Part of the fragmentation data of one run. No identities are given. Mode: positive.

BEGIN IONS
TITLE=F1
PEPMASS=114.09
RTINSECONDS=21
90.9482 100
114.0916 54
108.9586 17
79.0548 3
96.0810 2
END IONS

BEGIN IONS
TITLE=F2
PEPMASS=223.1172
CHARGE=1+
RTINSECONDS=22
89.0603 100
195.1226 48
133.0860 47
223.1157 7
151.0966 6
107.0707 6
149.0229 5
177.1121 5
198.0494 4
156.0005 4
104.1231 3
177.0536 3
139.9819 3
92.9487 3
END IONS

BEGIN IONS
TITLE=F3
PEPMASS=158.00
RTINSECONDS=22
125.0027 100
106.9923 45
111.9687 36
97.0081 26
129.9790 16
102.0915 6
158.0032 4
88.9531 3
78.9976 3
END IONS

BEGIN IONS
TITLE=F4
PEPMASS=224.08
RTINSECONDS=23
200.9722 100
155.9747 41
199.0443 38
156.9825 34
177.9564 31
156.9974 30
201.0602 19
174.9928 16
139.9821 13
159.9690 13
116.9663 11
141.9586 11
197.0291 10
182.9617 9
159.0126 7
182.0292 5
89.0603 4
137.9632 4
END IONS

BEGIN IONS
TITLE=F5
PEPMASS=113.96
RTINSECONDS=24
90.9482 100
113.9639 38
108.9587 13
79.0547 5
96.0810 3
END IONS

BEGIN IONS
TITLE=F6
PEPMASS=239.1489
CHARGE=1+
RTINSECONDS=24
89.0602 100
133.0860 70
239.1483 22
177.1125 9
151.0968 7
195.1227 4
215.9640 2
END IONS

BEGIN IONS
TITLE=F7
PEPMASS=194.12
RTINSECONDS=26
194.1174 100
170.9730 47
135.0442 24
141.9704 13
142.9780 12
188.9241 8
82.9336 3
107.0489 2
156.9573 1
160.9707 1
169.0557 1
87.8612 1
110.1340 1
END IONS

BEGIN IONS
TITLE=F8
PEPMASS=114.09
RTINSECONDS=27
90.9482 100
114.0916 75
108.9586 19
79.0547 4
96.0813 3
END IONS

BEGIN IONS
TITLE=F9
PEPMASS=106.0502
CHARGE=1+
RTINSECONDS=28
88.0398 100
88.0762 46
106.0502 45
END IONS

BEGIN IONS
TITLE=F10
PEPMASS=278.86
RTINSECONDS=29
180.8940 100
158.9122 26
128.0707 8
225.1232 7
149.0231 5
243.1343 3
84.0814 3
130.0860 3
261.1454 2
END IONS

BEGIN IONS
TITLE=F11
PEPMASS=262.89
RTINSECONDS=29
164.9199 100
142.9388 11
126.9204 4
194.9205 4
87.0447 3
130.0860 2
END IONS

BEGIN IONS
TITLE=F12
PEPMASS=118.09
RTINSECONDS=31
101.0601 100
118.0865 72
100.0761 31
83.0497 10
82.0657 4
END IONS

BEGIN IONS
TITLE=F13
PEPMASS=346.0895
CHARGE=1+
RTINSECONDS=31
346.0882 100
193.9972 21
261.9279 18
165.9662 9
210.0135 8
180.8934 6
166.9497 5
149.9927 5
198.8767 3
193.9809 3
171.1485 2
165.9870 2
209.9951 2
282.1037 1
220.2321 1
191.9818 1
141.9129 1
182.2037 1
END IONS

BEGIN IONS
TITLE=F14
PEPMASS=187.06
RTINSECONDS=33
187.0576 100
116.0708 18
141.1023 1
169.0966 1
END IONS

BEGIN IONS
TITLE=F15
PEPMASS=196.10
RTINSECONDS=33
196.0967 100
96.0448 50
101.0601 31
83.0497 4
81.0341 1
178.0862 1
END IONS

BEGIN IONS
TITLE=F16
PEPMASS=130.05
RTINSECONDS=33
84.0813 100
84.0449 13
130.0499 2
END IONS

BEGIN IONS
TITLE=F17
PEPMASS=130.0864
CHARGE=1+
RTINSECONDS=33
84.0813 100
130.0863 56
84.0449 13
END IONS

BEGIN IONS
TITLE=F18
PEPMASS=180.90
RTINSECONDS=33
116.9925 100
86.0605 32
158.0172 21
111.9688 8
112.8957 6
135.0677 6
81.0534 5
171.0253 5
164.1080 5
84.0814 5
94.9303 5
168.9452 5
157.9751 4
95.9965 4
173.0601 4
90.0439 4
END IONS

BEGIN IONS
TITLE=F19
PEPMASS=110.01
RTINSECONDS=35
105.0036 100
100.0247 59
86.9932 37
82.0143 10
87.0044 5
END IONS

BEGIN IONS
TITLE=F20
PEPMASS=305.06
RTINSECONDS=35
305.0605 100
122.9246 23
236.9032 7
152.9342 6
168.9481 6
269.1112 5
287.1223 5
158.9115 2
130.0858 2
241.1151 2
84.0815 1
237.0665 1
112.0865 1
169.0585 1
286.1368 1
124.9303 1
106.9506 1
116.0708 1
END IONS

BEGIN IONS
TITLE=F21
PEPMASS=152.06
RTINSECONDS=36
152.0564 100
129.0204 38
101.0254 13
128.0193 8
147.0311 7
106.0044 6
134.0599 5
119.0360 4
111.0097 4
100.0248 4
107.9602 3
105.0035 3
135.0284 3
106.0490 3
87.9938 2
124.0148 2
83.0148 2
128.0454 2
END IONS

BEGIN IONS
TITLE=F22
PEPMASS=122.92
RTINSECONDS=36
100.0247 100
118.0351 37
82.0144 17
95.0495 6
END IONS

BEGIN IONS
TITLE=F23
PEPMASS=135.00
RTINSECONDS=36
135.0029 100
89.0227 15
79.0548 9
107.0494 8
100.0249 7
84.9603 5
75.0276 5
89.0435 5
110.0714 4
131.0184 4
132.9120 4
END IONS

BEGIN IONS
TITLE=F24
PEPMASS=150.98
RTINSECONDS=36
128.0193 100
100.0247 35
105.0036 17
146.0297 16
110.0089 14
118.0351 11
86.9932 8
82.0143 7
123.0140 3
END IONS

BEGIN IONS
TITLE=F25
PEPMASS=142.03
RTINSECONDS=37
113.9639 100
128.0193 50
131.9743 41
100.0247 28
119.0191 22
105.0036 22
90.9482 19
118.0351 9
86.9932 8
82.0143 6
96.0639 5
123.0138 5
110.0089 5
137.0296 4
108.9585 4
84.0813 3
101.0087 3
97.9693 2
END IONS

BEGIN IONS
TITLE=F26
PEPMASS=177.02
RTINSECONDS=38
131.0190 100
149.0120 61
154.0349 29
149.0295 27
159.0139 26
167.0228 19
131.0027 19
113.0086 7
172.0452 6
105.0035 6
141.1102 4
86.9931 4
128.9509 3
120.0657 2
END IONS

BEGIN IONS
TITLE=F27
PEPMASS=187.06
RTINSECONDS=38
187.0577 100
116.0708 19
119.9753 3
181.9491 2
163.9771 2
88.0220 2
144.9970 2
90.9482 2
163.9379 1
128.9508 1
163.9652 1
113.9640 1
84.0812 1
115.0500 1
84.0449 1
116.9517 1
134.9627 1
123.9456 1
END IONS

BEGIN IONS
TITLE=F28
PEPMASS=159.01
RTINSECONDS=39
131.0190 100
149.0295 25
159.0130 21
105.0036 14
113.0086 9
103.0244 7
113.0712 6
95.0108 5
128.9509 5
144.9975 5
130.9821 5
86.9931 4
117.9906 3
116.9660 3
121.0347 3
136.0008 3
146.9611 3
123.0140 2
END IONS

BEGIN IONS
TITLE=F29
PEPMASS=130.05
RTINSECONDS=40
84.0813 100
84.0449 20
130.0498 5
END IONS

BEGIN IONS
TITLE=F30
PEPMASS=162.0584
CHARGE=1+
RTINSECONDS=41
116.0531 100
162.0583 71
120.0115 32
126.0914 11
101.0601 9
98.0604 6
145.0319 6
102.0555 6
120.0656 5
156.9745 5
144.1014 4
100.0247 4
144.0655 4
116.1071 3
103.0394 2
117.9802 2
88.0398 2
END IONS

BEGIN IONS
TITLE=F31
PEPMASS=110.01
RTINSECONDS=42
105.0036 100
100.0247 58
86.9932 35
87.0045 13
82.0144 10
92.0499 4
END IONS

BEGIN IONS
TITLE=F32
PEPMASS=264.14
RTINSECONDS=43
246.1333 100
228.1228 45
200.1280 43
218.1384 20
264.1439 14
182.1175 12
86.0970 6
186.1123 4
132.1018 3
210.1122 3
198.1125 3
131.0578 3
END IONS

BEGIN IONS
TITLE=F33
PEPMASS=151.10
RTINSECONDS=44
128.0193 100
89.0602 59
100.0247 35
105.0035 19
146.0296 16
118.0350 12
110.0089 12
86.9931 8
82.0143 7
123.0141 4
151.0971 3
107.0707 2
123.0443 2
END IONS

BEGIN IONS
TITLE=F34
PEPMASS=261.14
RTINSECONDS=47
86.0969 100
148.0604 29
215.1386 4
149.0232 4
243.1332 3
130.0499 3
130.0865 3
END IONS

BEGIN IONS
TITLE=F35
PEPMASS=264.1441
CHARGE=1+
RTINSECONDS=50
246.1334 100
200.1280 38
228.1230 37
218.1386 23
264.1441 6
182.1177 5
86.0969 5
131.0578 4
132.1020 3
210.1122 3
127.0863 2
190.0710 2
END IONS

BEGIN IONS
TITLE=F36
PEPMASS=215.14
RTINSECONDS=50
116.0708 100
215.1393 47
169.0606 3
84.0815 2
197.0917 2
144.1017 2
169.1331 2
197.0456 2
END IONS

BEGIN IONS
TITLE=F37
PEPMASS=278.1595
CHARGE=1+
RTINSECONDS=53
260.1490 100
214.1435 35
242.1384 34
260.0761 18
232.1544 14
232.0825 12
86.0967 5
145.0726 5
196.1319 3
232.1169 3
278.1590 3
END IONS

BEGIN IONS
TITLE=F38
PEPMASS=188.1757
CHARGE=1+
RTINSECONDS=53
188.1756 100
100.0761 96
171.1491 85
142.1227 31
117.1025 29
114.0915 6
84.0449 4
170.0811 3
142.0862 3
126.0550 3
112.1123 3
84.0813 2
171.1124 2
170.1646 2
END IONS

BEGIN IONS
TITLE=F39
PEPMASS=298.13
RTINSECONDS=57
280.1176 100
262.1073 49
234.1124 36
298.1296 19
152.0569 16
252.1228 12
253.1282 9
216.1021 8
120.0814 7
244.0972 6
220.0969 6
198.0910 5
87.0447 4
174.0913 4
166.0864 4
232.0972 3
103.0394 2
207.1223 2
END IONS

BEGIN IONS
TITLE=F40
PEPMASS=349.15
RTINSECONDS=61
303.1447 100
331.1399 95
349.1498 74
295.1641 17
109.0764 11
259.1548 9
182.0926 7
285.1362 6
241.1435 2
END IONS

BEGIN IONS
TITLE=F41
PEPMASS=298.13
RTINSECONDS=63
280.1176 100
262.1072 46
234.1123 32
298.1292 11
253.1277 9
252.1228 9
120.0811 8
216.1019 7
166.0862 6
87.0446 5
131.0579 4
209.1019 4
198.0910 3
244.0969 3
END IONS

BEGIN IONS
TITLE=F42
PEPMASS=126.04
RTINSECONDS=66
84.9602 100
102.9706 22
126.0439 17
113.0362 12
120.9809 7
104.0310 6
91.0232 5
102.9485 4
119.0015 3
117.0388 2
100.0286 2
END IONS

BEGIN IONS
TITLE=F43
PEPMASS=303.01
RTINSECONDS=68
223.0556 100
221.0588 16
303.0119 11
186.0896 9
206.0289 4
185.0815 3
END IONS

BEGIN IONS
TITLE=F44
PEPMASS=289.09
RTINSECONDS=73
289.0891 100
187.0572 3
231.0846 1
84.0812 1
175.1477 1
158.0560 1
144.1295 1
78.0033 1
END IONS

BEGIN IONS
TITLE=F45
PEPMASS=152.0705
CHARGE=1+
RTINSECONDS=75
152.0704 100
110.0603 56
128.9866 6
111.0443 1
134.0597 1
107.9601 1
129.0201 1
END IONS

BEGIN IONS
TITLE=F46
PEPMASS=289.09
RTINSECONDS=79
289.0897 100
231.0844 2
187.0586 2
84.0816 1
END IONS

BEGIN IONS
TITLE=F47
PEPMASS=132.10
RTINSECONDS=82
86.0970 100
113.9639 19
90.9482 10
132.1021 4
122.0193 4
90.9036 2
END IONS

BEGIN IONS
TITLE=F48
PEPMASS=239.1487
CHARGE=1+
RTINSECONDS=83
89.0602 100
133.0860 63
239.1490 19
177.1121 7
151.0964 6
195.1229 4
107.0704 2
END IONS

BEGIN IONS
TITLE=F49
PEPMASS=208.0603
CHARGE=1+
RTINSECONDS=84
162.0549 100
146.0599 13
190.0497 12
208.0605 9
87.0445 3
142.9657 2
END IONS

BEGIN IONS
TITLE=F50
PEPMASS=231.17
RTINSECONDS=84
86.0970 100
231.1707 15
148.9772 4
84.0813 3
185.1650 3
158.9616 3
129.1023 2
118.0863 2
128.9509 2
146.9607 2
END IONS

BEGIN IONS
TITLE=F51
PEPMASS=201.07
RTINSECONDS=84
201.0734 100
159.9691 44
141.9587 40
113.9640 20
131.9742 8
177.9565 6
173.0103 5
184.0688 5
155.0702 4
166.0585 4
155.9751 4
128.9507 4
158.9762 3
90.9482 2
137.0595 2
146.9615 2
114.0555 2
183.0644 1
END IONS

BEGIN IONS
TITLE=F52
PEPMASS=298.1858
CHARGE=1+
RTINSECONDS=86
253.1280 100
235.1176 27
207.1227 25
298.1855 23
103.0393 17
133.0860 16
131.0704 7
89.0602 7
121.0863 6
147.0654 5
87.0445 4
END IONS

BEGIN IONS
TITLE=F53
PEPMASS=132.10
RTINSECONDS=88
86.0970 100
113.9640 27
90.9482 16
122.0195 5
132.1018 5
90.9038 4
108.9586 4
END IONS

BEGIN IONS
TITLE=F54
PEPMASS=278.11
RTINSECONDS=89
278.1074 100
213.0237 13
255.0706 11
260.1164 5
202.1069 4
260.1469 1
195.0120 1
116.9661 1
213.9228 1
273.0286 1
184.0961 1
128.9132 1
121.8495 1
END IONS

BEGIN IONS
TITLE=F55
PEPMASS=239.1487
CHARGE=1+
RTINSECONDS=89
89.0602 100
133.0860 61
239.1488 18
177.1120 7
151.0965 5
195.1229 4
END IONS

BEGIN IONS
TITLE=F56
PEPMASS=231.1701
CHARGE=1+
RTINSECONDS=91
86.0970 100
231.1700 15
185.1649 3
118.0866 2
END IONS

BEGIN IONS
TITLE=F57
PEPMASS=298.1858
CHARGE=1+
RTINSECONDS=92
253.1279 100
235.1176 34
207.1227 26
298.1854 24
103.0393 20
133.0859 15
121.0858 7
89.0602 7
131.0703 6
147.0649 5
87.0445 5
151.0967 2
END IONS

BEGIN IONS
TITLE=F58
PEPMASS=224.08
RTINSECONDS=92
199.0443 100
156.9974 86
200.9722 58
201.0602 47
139.9822 34
116.9664 29
197.0287 28
159.0130 27
158.9767 23
155.9743 20
177.9569 20
156.9828 18
142.9822 17
182.0293 13
174.9930 6
160.1122 6
178.1225 5
185.0293 4
END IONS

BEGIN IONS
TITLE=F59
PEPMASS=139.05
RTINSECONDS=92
126.0438 100
139.0513 85
115.9704 48
113.0362 39
104.0310 27
91.0233 14
119.0017 13
117.0385 12
121.0284 10
116.9721 10
93.0701 8
135.0489 7
137.0119 6
79.9494 5
113.9636 5
95.0494 3
97.0651 2
100.9917 2
END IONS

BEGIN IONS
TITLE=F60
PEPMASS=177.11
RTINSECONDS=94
128.9508 100
146.9613 76
89.0602 62
135.9453 53
153.9560 31
158.9609 26
149.0229 22
107.9509 16
114.9715 15
177.1120 14
88.9688 14
125.9611 12
153.9979 7
90.9482 5
149.0121 5
130.9820 4
95.0872 3
129.9964 3
END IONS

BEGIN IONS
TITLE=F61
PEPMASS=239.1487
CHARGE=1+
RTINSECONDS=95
89.0602 100
133.0859 62
239.1487 21
177.1121 7
151.0966 4
195.1222 4
END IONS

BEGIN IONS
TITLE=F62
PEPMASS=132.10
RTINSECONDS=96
86.0970 100
113.9640 29
90.9482 18
122.0196 6
90.9038 5
108.9581 5
132.1020 4
99.0038 3
END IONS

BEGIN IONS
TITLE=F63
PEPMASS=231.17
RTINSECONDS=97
86.0970 100
231.1704 27
185.1649 11
132.1021 10
118.0865 3
END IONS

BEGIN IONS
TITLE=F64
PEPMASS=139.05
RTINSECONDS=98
126.0439 100
139.0515 77
113.0362 38
115.9704 38
104.0310 27
91.0235 14
119.0015 10
117.0387 9
116.9727 8
135.0491 7
113.9639 5
137.0120 5
121.0285 5
79.9494 4
93.0702 4
100.9914 3
82.0179 3
100.0285 3
END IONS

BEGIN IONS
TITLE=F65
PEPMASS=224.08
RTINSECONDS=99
199.0443 100
156.9973 95
201.0600 43
116.9664 37
139.9821 36
200.9724 33
197.0284 28
159.0129 25
224.0761 18
142.9818 17
182.0288 16
155.9746 16
158.9769 14
156.9830 13
177.9555 11
185.0284 9
178.0862 3
183.0126 2
END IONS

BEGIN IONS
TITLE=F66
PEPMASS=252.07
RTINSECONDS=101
144.9610 100
187.0081 63
229.0549 40
116.9665 20
206.1173 17
228.9138 12
246.9240 6
126.9508 4
183.0132 4
102.0554 3
216.0860 2
218.9295 2
END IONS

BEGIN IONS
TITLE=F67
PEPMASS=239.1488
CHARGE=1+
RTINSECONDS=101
89.0602 100
133.0860 64
239.1488 21
177.1122 7
151.0967 5
195.1226 5
END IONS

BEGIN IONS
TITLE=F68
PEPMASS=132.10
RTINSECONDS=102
86.0970 100
113.9640 29
90.9482 21
122.0195 8
90.9035 5
132.1024 5
108.9588 3
END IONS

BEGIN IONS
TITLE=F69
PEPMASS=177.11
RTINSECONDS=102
128.9508 100
89.0602 56
146.9613 52
135.9453 33
153.9557 23
158.9615 21
149.0231 16
125.9611 16
88.9689 14
114.9718 12
177.1118 11
107.9508 10
153.9976 10
90.9481 5
133.0864 4
159.0800 3
116.0842 3
END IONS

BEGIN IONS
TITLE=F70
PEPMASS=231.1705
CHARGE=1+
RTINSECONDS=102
86.0969 100
231.1702 31
132.1021 11
185.1650 8
118.0862 4
113.0598 3
END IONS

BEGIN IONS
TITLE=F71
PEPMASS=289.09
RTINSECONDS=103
289.0892 100
231.0834 1
266.0154 1
227.2018 1
170.1165 1
101.0600 1
245.0612 1
265.9020 1
86.0531 1
END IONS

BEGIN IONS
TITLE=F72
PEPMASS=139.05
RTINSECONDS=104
126.0439 100
139.0514 71
113.0362 37
115.9703 32
104.0310 25
91.0232 14
117.0386 11
119.0018 11
137.0118 6
116.9725 6
135.0491 6
100.0284 5
79.9493 4
82.0181 4
121.0287 3
93.0702 3
95.0495 3
113.9638 3
END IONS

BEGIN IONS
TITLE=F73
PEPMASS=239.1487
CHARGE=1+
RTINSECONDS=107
89.0602 100
133.0860 64
239.1486 20
177.1122 8
151.0966 5
195.1229 4
107.0705 2
END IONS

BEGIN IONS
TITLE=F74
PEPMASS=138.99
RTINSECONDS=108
126.0439 100
113.0362 38
104.0310 28
115.9703 24
117.0385 13
91.0233 12
119.0017 11
137.0123 6
135.0492 5
100.0285 5
116.9724 4
100.9910 4
121.0285 3
79.9497 3
113.9639 3
93.0706 2
122.0413 2
END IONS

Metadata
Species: Homo sapiens
MS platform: Q Exactive
Method: Q Exactive
Material: feces
Dataset: AMG SeedGrant
